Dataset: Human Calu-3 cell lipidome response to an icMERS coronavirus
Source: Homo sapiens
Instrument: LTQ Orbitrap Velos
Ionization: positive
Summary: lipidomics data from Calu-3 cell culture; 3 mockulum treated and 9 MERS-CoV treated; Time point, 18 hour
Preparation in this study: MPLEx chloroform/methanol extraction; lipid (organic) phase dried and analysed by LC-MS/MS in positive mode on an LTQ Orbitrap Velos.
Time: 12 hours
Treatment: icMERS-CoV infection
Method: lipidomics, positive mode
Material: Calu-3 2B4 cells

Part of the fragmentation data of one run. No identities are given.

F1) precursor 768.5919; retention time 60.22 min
#Mass, INTENSITY
183.9828, 6
363.3176, 3
376.2581, 1
378.3229, 3
379.3573, 8
390.2906, 27
391.3434, 1
404.3220, 1
406.3478, 9
407.3586, 4
408.3465, 3
418.3294, 1
432.3271, 5
563.6088, 2
585.6064, 2
613.6189, 2
627.5994, 66
628.2547, 3
670.5648, 4
708.7006, 7
709.6130, 100
724.9321, 1
725.5968, 14
750.6928, 6

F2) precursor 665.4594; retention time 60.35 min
#Mass, INTENSITY
551.4882, 1
552.4687, 7
553.4597, 8
607.8232, 10
608.6247, 76
609.4718, 100
610.1545, 3

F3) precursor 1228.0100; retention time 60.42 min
#Mass, INTENSITY
397.3582, 3
468.7821, 5
565.4211, 8
615.4948, 5
661.3522, 4
713.4956, 4
736.0250, 5
760.6636, 100
794.7544, 6
795.8487, 7
811.2688, 4
815.6892, 5
825.9559, 4
867.8954, 4
869.9380, 4
905.6552, 5
949.1929, 7
975.8248, 4
987.9805, 4
998.0424, 5
1081.5576, 5
1134.4102, 6
1162.2853, 7
1167.0441, 6
1168.0062, 8
1170.2560, 6
1185.8689, 4
1210.3898, 8

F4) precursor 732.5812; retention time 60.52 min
#Mass, INTENSITY
184.0837, 15
266.3326, 3
339.4087, 12
340.3948, 20
341.3904, 11
364.3932, 72
365.3637, 100
366.3465, 52
367.4068, 19
368.4027, 35
369.4042, 23
390.3906, 2
391.4503, 3
392.3869, 51
393.3759, 80
394.3728, 47
418.4125, 2
419.4101, 3
420.3992, 2
591.7113, 5
713.8295, 8
714.7296, 49

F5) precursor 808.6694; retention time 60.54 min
#Mass, INTENSITY
95.0856, 2
97.1013, 1
109.1014, 2
121.1016, 2
123.1172, 1
135.1173, 1
146.9823, 5
184.0739, 15
247.2432, 2
252.2695, 22
253.2731, 3
264.2693, 100
265.2726, 18
266.2859, 2
282.2801, 13
283.2831, 2
364.3584, 1
394.3694, 1
605.5526, 2
616.6047, 3
617.6079, 2
627.5338, 3
628.6045, 12
629.6080, 5
630.6190, 7
631.6235, 3
646.6152, 3
647.6194, 1

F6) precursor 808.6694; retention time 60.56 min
#Mass, INTENSITY
418.5034, 1
419.4800, 2
616.7626, 7
628.7718, 100
629.4482, 3
630.7373, 12
646.7521, 45
647.4885, 1
749.6786, 4
790.7824, 2

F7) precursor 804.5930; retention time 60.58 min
#Mass, INTENSITY
184.1169, 6
185.1200, 1
385.4082, 39
420.4331, 100
421.3369, 2
508.4059, 2
605.6943, 8
663.7114, 4
760.6960, 8
761.6656, 4
786.6976, 15

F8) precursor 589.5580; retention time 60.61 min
#Mass, INTENSITY
135.0483, 4
149.0904, 3
163.1657, 2
265.2781, 6
279.3016, 25
283.2870, 2
289.3542, 12
293.3038, 4
307.3345, 100
553.6594, 6
571.7005, 62

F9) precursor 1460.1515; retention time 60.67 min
#Mass, INTENSITY
294.1095, 2
339.2790, 13
364.1856, 2
392.3011, 34
462.4277, 2
571.5792, 7
587.5627, 1
589.6765, 25
657.8605, 1
712.7406, 7
729.9863, 10
730.7271, 100
750.5925, 3
947.8721, 1
952.9160, 5
954.2131, 2
980.9832, 47
1060.0270, 2
1184.7517, 1
1273.0448, 2
1319.0905, 1
1386.2231, 2
1395.9591, 3
1399.7173, 2
1442.3109, 6

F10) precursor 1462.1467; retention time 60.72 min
#Mass, INTENSITY
339.4169, 6
340.4102, 5
364.2797, 3
365.2477, 4
392.2970, 36
393.4512, 14
394.3959, 6
462.4143, 3
463.3672, 3
589.7902, 8
590.7016, 12
591.6133, 14
686.6867, 3
712.6637, 3
714.7905, 7
729.9255, 7
730.7189, 51
731.6628, 100
732.7549, 59
810.8430, 4
953.0111, 3
954.4948, 6
981.2462, 2
981.9918, 24
982.9919, 21
1286.2010, 2
1321.3555, 3
1346.2390, 3

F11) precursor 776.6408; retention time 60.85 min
#Mass, INTENSITY
183.9986, 100
184.9673, 21
185.9648, 5
652.6859, 22
733.5883, 2
776.6478, 6

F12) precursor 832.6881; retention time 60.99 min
#Mass, INTENSITY
183.9736, 16
185.0226, 1
385.3013, 3
386.3811, 4
387.3571, 2
415.3396, 7
418.3116, 15
444.4249, 5
446.3760, 10
447.3762, 17
448.4459, 10
517.6799, 2
630.7136, 3
631.7471, 2
633.6477, 18
647.7581, 12
649.5961, 2
691.6585, 100
709.7543, 2
745.5803, 2
773.6461, 19
774.8416, 3
789.6110, 12
803.5553, 10
814.6840, 12
815.7613, 2
823.4976, 4
824.3531, 2

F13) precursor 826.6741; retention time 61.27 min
#Mass, INTENSITY
104.1069, 1
120.9660, 2
124.0363, 2
124.9999, 3
167.9805, 1
184.0734, 100
185.0771, 18
186.0780, 7
222.0140, 9
605.5514, 3
627.5330, 2
685.5484, 2
783.5262, 3

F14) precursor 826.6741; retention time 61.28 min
#Mass, INTENSITY
184.0311, 25
185.0096, 7
186.0240, 2
221.9587, 7
341.4162, 3
442.4410, 2
591.8671, 2
605.6118, 2
627.6536, 100
628.3488, 2
641.7507, 7
643.7740, 1
646.8140, 1
684.9063, 2
685.8294, 11
703.7310, 3
725.6317, 17
728.7440, 3
766.7325, 3
767.6841, 24
768.6798, 2
774.8383, 2
783.6655, 25
797.0131, 1
808.7047, 6
809.8452, 1
817.4928, 9
818.2268, 7

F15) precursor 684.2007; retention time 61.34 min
#Mass, INTENSITY
147.0658, 8
149.0451, 25
167.0556, 3
207.0325, 9
209.0117, 2
221.0847, 46
223.0641, 6
225.0431, 25
239.0954, 13
266.9993, 9
281.0516, 19
285.0101, 16
295.1036, 3
299.0620, 12
324.9868, 2
341.0181, 100
342.9976, 1
355.0703, 66
359.0290, 68
400.9849, 16
415.0378, 3
418.9957, 5
429.0890, 40
475.0035, 8
489.0557, 3

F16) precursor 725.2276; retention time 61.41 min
#Mass, INTENSITY
339.3878, 3
361.3643, 19
362.3801, 31
364.3217, 100
365.3000, 51
386.4442, 5
468.4947, 4
515.5228, 3
542.5802, 3
562.7781, 4
578.7640, 4
599.6660, 6
600.7013, 11
601.6938, 12
603.6401, 4
604.7055, 4
626.7052, 7
627.7188, 19
662.8269, 4
665.9150, 7
666.7803, 35
667.8081, 5
681.5941, 40
682.6174, 17
690.7011, 4
706.7624, 22
707.8253, 38
708.7440, 3

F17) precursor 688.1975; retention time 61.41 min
#Mass, INTENSITY
147.0657, 14
149.0449, 37
151.0416, 15
221.0844, 41
222.0850, 20
223.0807, 35
225.0434, 21
227.0390, 19
283.0492, 12
287.0066, 16
341.0175, 35
342.0182, 36
343.0156, 100
344.0154, 44
345.0131, 38
355.0702, 20
356.0706, 25
357.0675, 62
358.0676, 28
359.0594, 28
360.0294, 24
361.0264, 69
362.0267, 30
363.0238, 27
402.9818, 14
431.0868, 33
432.0863, 22
433.0851, 26

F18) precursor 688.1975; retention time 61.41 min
#Mass, INTENSITY
221.0495, 2
222.0985, 1
223.0932, 2
269.0020, 1
283.1128, 2
297.1128, 2
341.1959, 4
342.1204, 7
343.0789, 15
344.0593, 7
345.0569, 6
355.1206, 6
356.1411, 7
357.1079, 22
358.1184, 9
359.1085, 12
361.0642, 3
429.1432, 17
430.1792, 27
431.1596, 100
432.1606, 62
433.1292, 84
447.1803, 3
448.1491, 1
449.1447, 3
655.3076, 2
671.0341, 3
671.8176, 2

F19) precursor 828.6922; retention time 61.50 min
#Mass, INTENSITY
91.0539, 2
93.0697, 3
95.0853, 5
97.0645, 2
97.1010, 2
105.0699, 2
107.0854, 2
109.1012, 2
119.0855, 2
120.9662, 27
121.1013, 3
125.0000, 5
131.0855, 1
133.1010, 1
135.1170, 2
145.9980, 3
164.0085, 21
176.9924, 5
184.0734, 100
185.0768, 2
335.3311, 9
463.2225, 2
473.3025, 2
489.2381, 6
648.6279, 2
687.5692, 7
705.5785, 3
785.5483, 3

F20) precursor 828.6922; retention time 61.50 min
#Mass, INTENSITY
183.9885, 8
442.3425, 7
468.3939, 2
489.2938, 2
507.3882, 3
629.6689, 3
665.7937, 2
666.7357, 40
687.6678, 15
705.6780, 9
769.6445, 1
785.6334, 100
786.5199, 1
810.7563, 3

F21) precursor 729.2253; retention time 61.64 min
#Mass, INTENSITY
337.2307, 8
338.3881, 6
339.3139, 23
340.3602, 15
364.3561, 6
365.3407, 10
390.2779, 100
391.2442, 75
392.2894, 35
393.4000, 22
545.4346, 5
566.5801, 7
605.5375, 8
630.6355, 6
631.6107, 4
644.7067, 4
655.5979, 5
668.5209, 9
669.5554, 52
670.6053, 15
671.7534, 9
685.5442, 22
686.6806, 11
692.9867, 4
697.4069, 7
710.6832, 30
711.7324, 100
712.6469, 16

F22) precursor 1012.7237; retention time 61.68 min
#Mass, INTENSITY
850.6745, 15
851.6788, 6
1012.7279, 100

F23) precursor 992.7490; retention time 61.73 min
#Mass, INTENSITY
309.1302, 12
358.3033, 13
380.2279, 11
389.2093, 14
390.0200, 15
568.5042, 9
608.6531, 10
635.7450, 62
649.8192, 29
650.8687, 21
679.0949, 10
737.5383, 11
787.0474, 11
796.9694, 11
807.8004, 11
809.9229, 10
810.9202, 26
833.8824, 11
894.6655, 10
932.7854, 53
933.8090, 34
934.7402, 35
957.1848, 12
962.9514, 10
964.9445, 10
974.1265, 13
974.9510, 100
975.7645, 58

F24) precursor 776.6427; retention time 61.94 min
#Mass, INTENSITY
183.9865, 100
184.9767, 21
185.9815, 4
511.4729, 1
635.7037, 2
652.7000, 23
732.6194, 2
733.6332, 2

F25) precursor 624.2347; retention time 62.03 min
#Mass, INTENSITY
147.0658, 11
149.0451, 32
167.0557, 4
207.0325, 21
209.0122, 3
221.0847, 100
225.0432, 55
227.0233, 1
239.0954, 29
266.2843, 5
281.0515, 28
284.2950, 11
295.1035, 37
296.3318, 3
299.0618, 19
302.3060, 3
313.1136, 4
340.3577, 4
341.0184, 3
355.0701, 8
359.0287, 2
368.3889, 2
369.1223, 12
588.6034, 2
605.6445, 3
606.6150, 29
606.6974, 2

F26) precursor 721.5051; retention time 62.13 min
#Mass, INTENSITY
183.9713, 100
184.9361, 12
185.9567, 1
227.2091, 2
381.4009, 4
395.3907, 3
465.4703, 2
483.4245, 2
495.4410, 1
536.5334, 2
537.6462, 3
551.3820, 2
563.5400, 2
566.8000, 1
579.6710, 9
580.6377, 52
597.6221, 4
606.5422, 2
622.5631, 1
623.5543, 2
661.5873, 3
663.7204, 4
665.5809, 2
677.8281, 2
685.7316, 2
703.0411, 7
703.7188, 13
704.7617, 5

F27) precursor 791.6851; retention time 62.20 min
#Mass, INTENSITY
184.0235, 100
184.9930, 21
186.0131, 6
606.6697, 4
650.7214, 1
666.7456, 3
667.6997, 3
693.7247, 2
731.6232, 3
732.7513, 2
748.7211, 2
772.7803, 3
773.7902, 6

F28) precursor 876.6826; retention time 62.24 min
#Mass, INTENSITY
183.9926, 100
184.8927, 2
492.5497, 1
564.5914, 2
577.7218, 4
590.7800, 1
592.4061, 1
603.6907, 2
690.8379, 2
691.7665, 9
693.6954, 4
735.6941, 65
775.6833, 2
789.2850, 2
794.7025, 6
816.0801, 2
816.8692, 7
817.7229, 11
818.8428, 2
820.4139, 1
832.9750, 1
833.7930, 1
857.9380, 2
858.8201, 5
859.8220, 2

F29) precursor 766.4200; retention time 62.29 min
#Mass, INTENSITY
95.0854, 3
97.0647, 2
97.1008, 2
109.1011, 2
120.9663, 12
121.1010, 3
124.9996, 4
135.1167, 4
146.9819, 18
164.0084, 16
184.0734, 100
185.0767, 3
279.2684, 5
294.3150, 6
295.3193, 5
307.2994, 2
321.3158, 3
322.3468, 5
323.3495, 7
328.1809, 2
441.2366, 2
561.5256, 4
583.5052, 3
603.5792, 4
625.5648, 3
668.4755, 11
707.4999, 11
723.5302, 15

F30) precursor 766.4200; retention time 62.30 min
#Mass, INTENSITY
164.0233, 2
184.0578, 19
295.3572, 2
361.3146, 2
400.3219, 2
406.4292, 6
428.4609, 4
473.4638, 1
482.6782, 2
493.7613, 2
526.5207, 2
583.6492, 2
603.6461, 4
611.6276, 1
619.7745, 3
625.6675, 24
641.8043, 7
642.7749, 4
643.7433, 6
667.7059, 3
668.6207, 18
706.5908, 3
707.6329, 84
708.7509, 2
723.6640, 100
747.7432, 1
748.7623, 4
749.7275, 4

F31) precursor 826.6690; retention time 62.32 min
#Mass, INTENSITY
184.0003, 41
184.9741, 2
222.0462, 1
627.6064, 7
683.7267, 5
684.7662, 10
685.6976, 100
725.6121, 2
766.7704, 1
767.6735, 3

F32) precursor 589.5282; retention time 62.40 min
#Mass, INTENSITY
179.1101, 2
265.2525, 2
279.3451, 3
307.2870, 18
323.3667, 2
333.3532, 3
335.3309, 2
407.4654, 2
441.1628, 2
445.4737, 2
461.5077, 2
473.5225, 2
501.5190, 4
529.4719, 10
530.4866, 2
531.5771, 9
533.4887, 4
539.6655, 2
543.6932, 3
545.4777, 4
547.2303, 4
553.6854, 6
557.7870, 4
561.7072, 3
571.6324, 100
572.5709, 19
573.5270, 4
580.7095, 3

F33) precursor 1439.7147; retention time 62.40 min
#Mass, INTENSITY
748.6139, 21
752.9506, 61
797.7859, 21
816.7734, 27
819.0328, 31
822.5911, 21
829.7581, 31
849.5305, 19
852.2327, 22
865.7159, 100
879.5953, 19
1013.9363, 26
1015.7452, 36
1051.9703, 19
1057.9508, 38
1079.1815, 21
1089.9205, 32
1130.5542, 49
1142.8300, 65
1180.0881, 23
1269.0483, 38
1362.1813, 28
1365.1317, 37
1379.9714, 65
1395.1465, 38
1408.0605, 18
1420.7765, 90
1422.1509, 25

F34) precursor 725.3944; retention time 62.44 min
#Mass, INTENSITY
237.2933, 2
249.2256, 2
333.3298, 27
339.9893, 23
351.3655, 100
364.4169, 1
666.6578, 1
681.6448, 1
705.5186, 1
706.3630, 2
707.5792, 10
708.4055, 38

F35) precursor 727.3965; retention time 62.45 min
#Mass, INTENSITY
181.1653, 2
207.2654, 2
276.9738, 2
332.7216, 2
333.4026, 24
334.4042, 12
335.3964, 15
340.0258, 13
341.2484, 10
342.1017, 21
351.3878, 100
352.3795, 42
353.3935, 59
364.2980, 7
365.2309, 5
365.9977, 3
397.4177, 2
446.5144, 2
454.3575, 7
668.0954, 3
668.7213, 14
669.8553, 2
683.5572, 3
684.6214, 5
686.5949, 3
708.4042, 13
709.7720, 40
710.4207, 60

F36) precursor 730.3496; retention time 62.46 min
#Mass, INTENSITY
184.0734, 3
266.1337, 1
295.3636, 1
312.7060, 1
339.3194, 24
340.2983, 20
364.3596, 19
365.3352, 12
367.4456, 6
368.4179, 6
391.2204, 4
392.3328, 100
393.3257, 94
573.6231, 1
590.6997, 3
607.6655, 1
611.6478, 1
633.7052, 2
671.7283, 4
673.7850, 1
712.7856, 10
713.6708, 36

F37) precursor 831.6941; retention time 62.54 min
#Mass, INTENSITY
183.9953, 100
414.3453, 3
415.4244, 1
537.3454, 1
632.7805, 1
646.7863, 1
668.7213, 4
669.7601, 15
690.7242, 6
707.7689, 1
708.8101, 3
771.7856, 1
772.6929, 2
787.7512, 5
788.6686, 40
813.7685, 34

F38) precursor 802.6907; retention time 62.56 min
#Mass, INTENSITY
184.0367, 100
185.0192, 13
185.9916, 2
660.7438, 2
661.7227, 11
759.6690, 8
783.8547, 4
784.8267, 11

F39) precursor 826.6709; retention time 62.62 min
#Mass, INTENSITY
184.0029, 100
185.0097, 17
185.9530, 2
442.4325, 1
507.3437, 1
627.6101, 1
628.6982, 2
629.6647, 21
643.7556, 5
645.5822, 1
666.7066, 10
685.8145, 3
686.8288, 4
687.7212, 35
705.7982, 4
727.6938, 2
739.9172, 1
741.7001, 2
767.2059, 1
768.8532, 2
769.6786, 8
770.7089, 2
785.6311, 43
799.0588, 1
810.0364, 2
810.8651, 25
811.6800, 3
819.2825, 1

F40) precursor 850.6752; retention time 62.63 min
#Mass, INTENSITY
125.0000, 3
184.0735, 100
185.0771, 3
667.6212, 4
709.6126, 1
710.6166, 1
791.6122, 2
850.6741, 70

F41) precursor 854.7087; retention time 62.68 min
#Mass, INTENSITY
120.9663, 2
124.9999, 1
146.9821, 4
164.0088, 2
184.0735, 44
185.0771, 4
186.0780, 2
207.9980, 2
222.0142, 1
631.6195, 2
649.6379, 2
670.6099, 14
671.6142, 100
713.5822, 2
737.5446, 2
794.6038, 4
795.6068, 55
811.5581, 2

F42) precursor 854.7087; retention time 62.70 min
#Mass, INTENSITY
183.9604, 2
655.6182, 7
671.7865, 2
674.8633, 1
713.5722, 3
767.3895, 1
769.6835, 1
794.7202, 10
795.6975, 100
796.6773, 5
811.6583, 5
836.8055, 5
837.7733, 1

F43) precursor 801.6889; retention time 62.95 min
#Mass, INTENSITY
184.0160, 100
184.9902, 3
659.7191, 2
660.7205, 12
782.9825, 1
783.8063, 12

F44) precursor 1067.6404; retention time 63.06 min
#Mass, INTENSITY
675.2054, 2
693.2877, 2
711.3024, 1
731.2692, 17
732.2740, 6
787.3320, 62
788.3358, 24
843.3946, 100
844.3978, 43
899.4576, 37
900.4600, 18
955.5209, 15
956.5227, 7

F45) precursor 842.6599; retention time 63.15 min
#Mass, INTENSITY
184.0257, 100
184.8740, 1
482.4514, 1
518.3690, 2
538.5768, 1
546.4241, 1
560.4744, 1
578.6146, 1
657.7421, 8
659.6678, 1
680.7874, 4
701.7509, 2
719.7430, 2
731.4747, 2
782.8177, 4
783.7408, 9
784.7380, 6
787.4702, 30
799.6783, 2
823.8312, 1
824.8527, 6

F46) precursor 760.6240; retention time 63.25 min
#Mass, INTENSITY
184.0659, 27
339.3842, 3
340.4016, 4
341.3966, 2
364.3612, 10
365.3744, 12
366.3679, 5
367.4081, 2
368.4291, 4
369.4065, 2
392.3979, 10
393.3918, 13
394.3945, 7
395.4575, 3
396.4399, 5
397.4485, 3
420.4379, 14
421.4468, 22
422.4335, 12
619.7272, 100
741.7646, 4
742.7679, 12

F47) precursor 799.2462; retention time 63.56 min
#Mass, INTENSITY
184.0210, 90
185.0821, 6
364.4272, 3
420.4530, 4
422.4524, 5
591.7177, 4
613.7341, 7
614.7976, 4
615.7112, 6
617.8398, 3
630.9590, 4
643.6569, 5
657.7563, 19
658.8204, 12
674.9058, 4
701.8749, 3
710.8199, 4
711.8043, 5
737.8013, 4
738.7078, 16
739.7001, 100
740.7552, 30
741.7339, 5
755.6271, 15
756.7962, 8
780.8486, 11
781.8919, 24
783.0308, 4

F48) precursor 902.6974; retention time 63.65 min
#Mass, INTENSITY
184.0479, 100
550.5632, 2
592.6376, 7
603.6716, 1
717.9152, 4
719.8227, 4
761.8145, 8
782.5883, 1
842.1715, 5
842.7986, 29
843.7684, 16
845.0057, 2
845.7122, 1
846.6066, 2
858.8057, 1
859.7106, 1
883.8923, 3
884.9008, 9
885.8111, 2

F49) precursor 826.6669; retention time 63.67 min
#Mass, INTENSITY
183.9717, 100
221.9592, 2
292.2888, 1
504.3976, 4
560.5493, 1
586.5119, 1
627.6185, 10
634.7803, 1
643.7105, 3
644.7330, 5
645.7610, 19
646.7365, 25
647.7358, 3
648.8167, 3
662.7578, 2
663.7487, 8
664.7495, 11
685.6960, 20
725.6334, 3
765.8506, 1
766.7141, 37
767.6696, 55
768.2845, 2
783.6521, 2
808.7997, 2

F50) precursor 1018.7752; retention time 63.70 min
#Mass, INTENSITY
329.0561, 14
388.1183, 15
406.3220, 13
407.3185, 13
408.2845, 17
414.1177, 13
496.6071, 55
497.6876, 36
522.7921, 37
523.8096, 34
676.7098, 14
711.5264, 15
822.7901, 11
824.9406, 13
835.8450, 11
837.5351, 14
838.7338, 19
856.7755, 33
931.7144, 14
958.9470, 39
959.8218, 20
960.7337, 100
961.8503, 16
962.7191, 13
965.9292, 14
974.7215, 17
1000.9663, 97
1001.9060, 42

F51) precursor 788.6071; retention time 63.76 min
#Mass, INTENSITY
184.0219, 100
184.9947, 2
463.3127, 1
603.6191, 10
645.7368, 2
646.7571, 9
647.7159, 24
689.7218, 2
690.7301, 3
728.7313, 1
729.6350, 2
769.7564, 2
770.7760, 3
